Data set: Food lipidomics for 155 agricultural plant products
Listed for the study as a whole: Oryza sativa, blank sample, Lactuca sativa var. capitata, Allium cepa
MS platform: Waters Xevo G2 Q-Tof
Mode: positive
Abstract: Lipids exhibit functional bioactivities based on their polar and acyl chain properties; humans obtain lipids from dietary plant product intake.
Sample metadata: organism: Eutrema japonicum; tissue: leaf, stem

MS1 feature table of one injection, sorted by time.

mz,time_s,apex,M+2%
1585.978,316,7.5e2,-
595.486,316,4.6e2,-
1588.992,317,7.5e2,-
619.535,317,4.9e2,-
916.515,317,3.5e2,-
801.606,317,3.0e2,-
430.380,317,2.9e2,-
713.492,319,9.1e2,-
788.657,319,8.4e2,-
574.495,319,8.2e2,-
891.507,319,5.4e2,-
597.474,319,5.1e2,-
988.700,319,5.0e2,-
699.491,319,3.7e2,-
695.454,320,7.1e2,-
551.430,320,6.8e2,-
698.481,320,4.9e2,-
718.519,320,2.9e2,-
924.719,321,6.1e2,-
953.559,321,5.6e2,-
887.543,321,3.9e2,-
881.663,321,3.2e2,-
790.636,321,3.2e2,-
377.831,321,4.8e2,-
569.426,321,4.6e2,-
600.510,322,3.6e2,-
685.196,323,1.2e3,-
828.679,323,1.0e3,-
686.201,323,1.0e3,-
595.523,323,6.9e2,-
313.274,323,5.9e2,-
713.503,323,5.1e2,-
427.376,323,3.8e2,-
842.627,323,3.2e2,-
624.631,324,8.4e2,-
999.713,324,6.3e2,-
551.514,324,5.2e2,-
694.446,324,5.2e2,-
854.657,324,4.4e2,-
586.537,324,4.2e2,-
279.161,324,3.7e2,-
697.472,324,7.6e2,-
998.723,324,6.7e2,-
931.605,324,5.0e2,-
785.554,324,3.9e2,-
800.596,324,3.1e2,-
896.690,325,5.8e2,-
392.292,325,4.9e2,-
339.288,325,4.3e2,-
815.640,325,1.3e3,-
853.661,325,8.5e2,-
190.960,325,8.2e2,-
854.715,325,6.5e2,-
199.175,325,3.5e2,-
830.674,325,3.1e2,-
816.660,325,3.1e2,-
785.580,325,1.0e3,-
895.654,325,6.8e2,-
171.151,325,5.9e2,-
1558.138,325,5.6e2,-
640.615,325,4.8e2,-
829.693,325,4.4e2,-
691.521,325,4.0e2,-
600.503,325,3.1e2,-
715.427,325,3.1e2,-
838.613,325,2.9e2,-
892.559,325,1.2e3,-
786.597,325,1.1e3,-
866.671,325,1.1e3,-
147.933,325,7.8e2,-
854.676,325,6.2e2,-
855.665,325,6.0e2,-
742.525,325,4.9e2,-
866.654,326,9.6e2,-
891.544,326,9.0e2,-
924.709,326,7.1e2,-
671.458,326,6.9e2,-
188.960,326,6.8e2,-
686.614,326,6.7e2,-
598.479,326,5.2e2,-
338.349,326,3.0e2,-
804.648,326,2.9e2,-
855.624,326,2.8e2,-
722.668,327,1.1e3,-
577.516,327,7.4e2,-
377.322,327,5.8e2,-
896.663,327,5.2e2,-
1557.181,327,4.2e2,-
650.519,327,4.1e2,-
885.627,327,3.7e2,-
125.108,327,3.6e2,-
183.151,327,3.6e2,-
891.585,327,2.9e2,-
870.620,327,6.5e2,-
993.760,327,5.4e2,-
797.601,327,4.8e2,-
301.215,327,3.6e2,-
667.646,327,3.0e2,-
167.034,328,4.2e2,-
816.647,329,9.3e2,-
